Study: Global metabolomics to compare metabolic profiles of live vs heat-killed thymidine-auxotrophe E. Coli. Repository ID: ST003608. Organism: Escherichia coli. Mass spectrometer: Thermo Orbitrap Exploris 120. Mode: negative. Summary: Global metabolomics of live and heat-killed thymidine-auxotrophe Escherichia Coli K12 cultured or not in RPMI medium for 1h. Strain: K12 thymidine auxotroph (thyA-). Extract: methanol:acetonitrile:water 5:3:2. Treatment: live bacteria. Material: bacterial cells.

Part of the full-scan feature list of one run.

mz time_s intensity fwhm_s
171.832 183 1.4e5 8
154.869 183 1.3e5 35
127.897 183 1.2e5 6
592.336 183 1.1e5 4
443.232 183 9.3e4 4
724.582 183 9.3e4 5
145.027 183 9.2e4 2
422.150 183 2.1e5 4
138.890 183 1.6e5 8
365.239 183 1.5e5 7
511.334 183 1.3e5 4
118.016 183 1.1e5 4
815.494 183 1.0e5 9
794.580 183 1.0e5 5
728.523 183 9.5e4 6
831.575 183 8.2e4 2
575.248 184 1.6e5 24
216.854 184 1.2e5 4
393.278 184 1.1e5 3
138.020 184 7.3e4 2
395.239 184 9.5e4 2
179.071 184 9.4e4 4
345.168 184 3.5e5 37
728.595 184 1.6e5 9
587.323 184 1.4e5 8
641.573 184 8.7e4 2
370.269 184 8.0e4 1
281.249 184 4.3e5 3
84.009 184 3.7e5 27
72.993 184 1.1e5 7
169.388 184 8.3e4 1
261.985 185 1.2e5 4
760.512 185 6.9e4 1
611.544 185 1.0e5 2
615.372 185 8.4e4 1
344.170 185 2.7e5 2
127.341 185 1.7e5 4
523.341 185 1.5e5 11
351.231 185 1.4e5 8
73.609 185 1.2e5 13
484.331 185 1.2e5 4
751.640 185 1.1e5 4
355.029 185 8.8e4 2
797.556 185 8.8e4 4
282.252 185 8.3e4 2
595.450 185 3.2e5 15
91.317 185 2.9e5 2
759.509 185 1.4e5 7
208.935 185 7.5e4 3
369.268 186 6.3e5 5
135.902 186 1.2e5 6
197.077 186 1.2e5 2
175.080 186 9.6e4 4
365.280 186 6.1e5 19
377.086 186 1.5e5 18
150.887 186 9.2e4 2
752.491 186 9.2e4 6
65.260 186 2.7e5 1
411.234 186 1.8e5 13
156.945 186 1.2e5 11
91.816 186 1.1e5 2
275.059 186 1.0e5 7
73.274 186 8.6e4 2
423.252 186 8.5e4 5
504.212 186 7.3e4 2
685.481 186 5.6e5 4
367.246 186 3.4e5 6
261.985 186 1.0e5 4
351.069 186 9.2e4 3
75.009 186 8.3e4 4
701.539 186 7.9e4 1
630.371 186 7.1e4 1
365.253 187 5.3e5 6
96.020 187 1.6e5 4
127.897 187 1.1e5 2
727.592 187 1.1e5 12
365.237 187 1.0e5 1
187.098 187 1.2e5 6
529.297 187 1.1e5 5
156.866 187 1.1e5 3
180.034 187 7.8e4 4
342.173 188 7.0e5 24
538.396 188 1.3e5 4
480.119 188 1.1e5 4
510.389 188 1.1e5 4
755.654 188 1.1e5 2
118.933 188 1.1e5 4
65.372 188 7.1e4 1
419.169 188 1.3e5 5
457.275 188 1.1e5 5
392.317 188 1.0e5 3
694.547 188 9.9e4 3
119.947 188 8.4e4 2
564.251 188 1.2e5 9
157.863 188 1.2e5 7
669.298 188 1.0e5 2
757.556 188 9.6e4 2
163.037 188 7.2e4 2
647.306 188 6.6e5 45
509.386 188 4.1e5 8
649.303 188 3.7e5 45
91.317 188 2.8e5 8
134.897 188 1.9e5 3
127.341 188 1.9e5 3
396.296 188 1.5e5 8
429.214 188 1.2e5 14
519.258 188 9.6e4 4
355.029 188 9.5e4 5
141.017 188 9.2e4 4
764.422 188 8.4e4 3
82.972 188 6.6e4 4
365.249 189 6.7e5 12
369.268 189 6.0e5 1
705.580 189 2.9e5 8
592.336 189 1.6e5 3
345.174 189 1.3e5 12
277.058 189 1.1e5 2
280.047 189 1.0e5 14
347.094 189 6.8e5 63
703.598 189 1.5e5 5
791.403 189 1.4e5 10
72.943 189 1.3e5 8
474.388 189 1.2e5 5
91.816 189 1.2e5 6
315.254 189 1.1e5 3
630.370 189 9.5e4 2
136.899 189 9.4e4 4
407.266 189 9.0e4 5
216.854 189 7.5e4 2
403.138 189 4.9e5 46
398.258 189 1.5e5 4
174.042 189 1.3e5 18
407.060 189 1.3e5 9
145.027 189 1.1e5 4
127.897 189 1.1e5 2
680.478 189 1.1e5 2
419.133 189 9.0e4 4
172.124 189 7.1e4 4
91.567 189 6.5e4 2
444.261 189 2.4e5 4
134.897 189 2.2e5 6
110.976 189 1.5e5 3
288.073 189 1.2e5 4
329.289 189 9.7e4 2
420.153 190 3.6e5 60
149.905 190 1.1e5 4
169.388 190 8.9e4 2
382.263 190 8.4e4 4
367.247 190 2.9e5 5
751.488 190 2.0e5 11
591.344 190 1.6e5 3
465.307 190 1.3e5 7
341.160 190 1.2e5 4
692.504 190 1.1e5 3
425.071 190 9.8e4 3
366.222 190 8.4e4 3
724.582 190 6.6e4 2
365.284 190 2.9e5 15
509.394 190 1.6e5 5
538.396 190 1.4e5 15
824.647 190 1.3e5 9
757.557 190 8.9e4 1
343.041 190 8.6e4 2
369.268 191 6.0e5 1
695.541 191 8.5e4 4
197.077 191 8.0e4 6
160.868 191 2.4e5 8
593.259 191 1.1e5 5
525.357 191 1.1e5 6
248.582 191 1.1e5 2
835.582 191 9.3e4 3
705.571 191 4.0e5 33
617.482 191 2.5e5 4
127.341 191 1.9e5 2
661.359 191 1.2e5 5
169.389 191 1.1e5 2
817.491 191 1.0e5 4
753.647 191 8.7e4 2
725.283 191 7.9e4 2
365.232 191 7.9e4 2
615.371 191 1.8e5 1
547.422 191 1.2e5 9
266.151 191 1.2e5 16
269.249 191 1.2e5 3
510.389 191 1.1e5 3
513.338 191 6.6e4 3
591.333 192 2.5e5 4
703.601 192 1.4e5 2
753.590 192 1.1e5 6
407.266 192 1.1e5 1
367.246 192 3.0e5 3
351.231 192 1.7e5 15
511.334 192 1.6e5 4
740.517 192 1.5e5 7
657.455 192 1.4e5 2
72.607 192 1.3e5 39
415.211 192 1.2e5 15
752.491 192 1.2e5 7
481.331 192 6.8e5 84
827.566 192 1.7e5 24
411.288 192 1.6e5 4
160.911 192 1.2e5 14
397.235 192 1.2e5 12
546.240 192 1.2e5 2
804.409 192 1.1e5 12
218.941 192 8.4e4 2
68.996 192 7.1e4 4
365.253 192 4.1e5 2
127.341 192 1.9e5 2
645.131 192 1.6e5 2
65.014 192 1.2e5 9
694.548 192 1.0e5 3
438.307 192 9.6e4 5
110.976 192 7.8e4 2
444.262 193 2.7e5 6
591.343 193 1.6e5 6
136.026 193 1.2e5 10
630.370 193 9.3e4 4
443.269 193 9.3e4 3
484.331 193 9.1e4 4
733.503 193 8.5e4 4
755.546 193 1.2e5 39
773.632 193 7.5e4 3
348.093 194 1.3e5 4
404.140 194 1.3e5 2
398.258 194 8.5e4 3
728.523 194 7.2e4 2
80.002 194 2.1e5 14
248.582 194 1.1e5 3
669.298 194 8.7e4 3
727.592 194 8.5e4 2
180.034 194 8.3e4 3
369.268 194 5.4e5 3
91.317 194 2.7e5 1
703.595 194 1.8e5 3
70.946 194 1.4e5 2
579.358 194 1.4e5 11
94.981 194 1.1e5 11
275.059 194 1.0e5 15
555.356 194 9.5e4 4
725.586 194 9.2e4 3
114.949 194 7.5e4 2
115.004 194 6.3e4 2
735.518 194 1.9e5 3
680.478 194 1.4e5 7
468.290 194 1.3e5 3
504.212 194 1.2e5 6
523.216 194 7.3e4 5
422.150 195 2.0e5 12
128.035 195 9.8e4 8
145.027 195 8.6e4 5
288.966 195 7.9e4 4
788.439 195 7.1e4 2
365.253 195 4.8e5 2
752.589 195 3.1e5 3
127.341 195 2.0e5 1
587.323 195 1.3e5 5
726.588 195 9.5e4 2
185.075 195 8.7e4 4
522.222 195 8.5e4 4
509.337 195 4.7e5 79
435.164 195 2.4e5 3
365.288 195 1.7e5 3
513.303 195 1.6e5 7
534.354 195 1.5e5 26
623.215 195 1.5e5 4
723.618 195 1.4e5 5
91.816 195 1.3e5 4
156.866 195 1.2e5 4
410.294 195 1.0e5 3
792.404 195 1.0e5 2
240.077 195 9.3e4 11
65.372 195 7.9e4 2
755.654 195 6.1e4 4
457.275 195 8.2e4 2
573.323 196 1.9e5 3
481.115 196 1.7e5 17
611.383 196 1.2e5 16
465.354 196 1.0e5 2
127.841 196 8.8e4 32
369.268 196 6.2e5 8
344.170 196 3.1e5 7
420.155 196 2.6e5 2
706.584 196 2.2e5 3
298.157 196 1.7e5 10
407.060 196 1.5e5 9
726.501 196 1.3e5 7
774.537 196 1.3e5 2
753.590 196 1.2e5 3
288.073 196 1.2e5 2
631.366 196 1.1e5 4
419.169 196 1.1e5 2
341.161 196 9.6e4 1
417.322 196 9.1e4 2
604.354 196 7.5e4 2
691.501 196 4.9e5 20
367.246 196 3.4e5 5
269.249 196 1.9e5 2
389.292 196 1.9e5 14
526.377 196 1.7e5 18
732.545 196 1.7e5 10
511.334 196 1.5e5 5
559.308 196 1.0e5 1
438.307 196 9.8e4 6
584.401 196 9.4e4 7
536.406 196 8.7e4 2
172.124 196 8.3e4 8
76.611 196 4.5e5 26
648.308 196 3.3e5 24
537.394 196 3.3e5 20
762.425 196 2.9e5 11
65.260 196 2.8e5 15
493.188 196 2.2e5 7
127.341 196 1.8e5 2
565.245 196 1.4e5 10
706.567 196 1.4e5 2
169.389 196 1.3e5 3
666.319 196 1.2e5 5
725.625 196 1.1e5 12
75.507 196 1.0e5 41
365.236 196 1.0e5 4
134.865 196 1.0e5 4
425.071 196 9.8e4 2
581.434 196 9.5e4 1
149.995 196 9.4e4 3
415.292 196 8.6e4 6
820.562 196 8.2e4 3
280.974 196 7.7e4 2
79.502 196 7.5e4 3
407.266 197 1.5e5 7
728.596 197 1.3e5 9
187.098 197 1.3e5 2
447.244 197 1.3e5 2
91.816 197 1.2e5 5
72.943 197 1.2e5 2
774.464 197 1.1e5 8
339.230 197 9.2e4 5
306.201 197 8.1e4 2
660.380 197 1.9e5 5
110.976 197 1.3e5 17
216.854 197 1.2e5 6
197.077 197 1.0e5 3
345.174 197 1.0e5 3
618.485 197 9.9e4 3
738.519 197 2.7e5 31
80.975 197 1.8e5 16
683.550 197 1.6e5 4
824.647 197 1.2e5 7
75.009 197 1.2e5 8
519.258 197 1.1e5 3
351.069 197 9.6e4 5
792.405 197 9.1e4 2
365.226 197 7.1e4 3
703.599 198 2.5e5 4
789.421 198 1.8e5 4
734.435 198 1.7e5 4
329.288 198 1.5e5 6
389.326 198 1.4e5 6
753.647 198 1.1e5 5
515.362 198 8.6e4 7
97.328 198 8.0e4 20
662.378 198 9.7e4 9
587.322 198 7.2e4 4
132.954 198 2.6e5 7
509.329 198 2.1e5 2
149.905 198 1.0e5 12
239.094 198 9.4e4 2
145.027 198 9.2e4 3
151.874 198 7.4e4 2
83.025 198 6.6e5 2
180.034 198 7.0e4 2
365.294 199 1.0e5 3
229.067 199 9.6e4 6
725.283 199 7.9e4 2
651.515 199 3.6e5 3
753.548 199 3.0e5 27
134.897 199 1.9e5 1
415.211 199 1.3e5 11
733.502 199 1.1e5 3
694.548 199 1.0e5 7
525.201 199 7.3e4 2
509.330 199 2.2e5 8
525.357 199 1.5e5 7
581.434 199 1.4e5 25
281.129 199 1.3e5 4
820.496 199 1.2e5 4
309.174 199 1.0e5 13
669.298 199 9.4e4 4
169.388 199 9.0e4 2
473.271 199 7.1e4 3
705.580 199 2.2e5 2
116.934 199 2.1e5 4
138.890 199 1.4e5 8
587.323 199 1.1e5 3
751.641 199 1.1e5 4
804.410 199 1.0e5 3
126.905 199 1.0e5 2
453.271 199 1.0e5 8
757.557 199 9.6e4 21
484.331 199 8.2e4 4
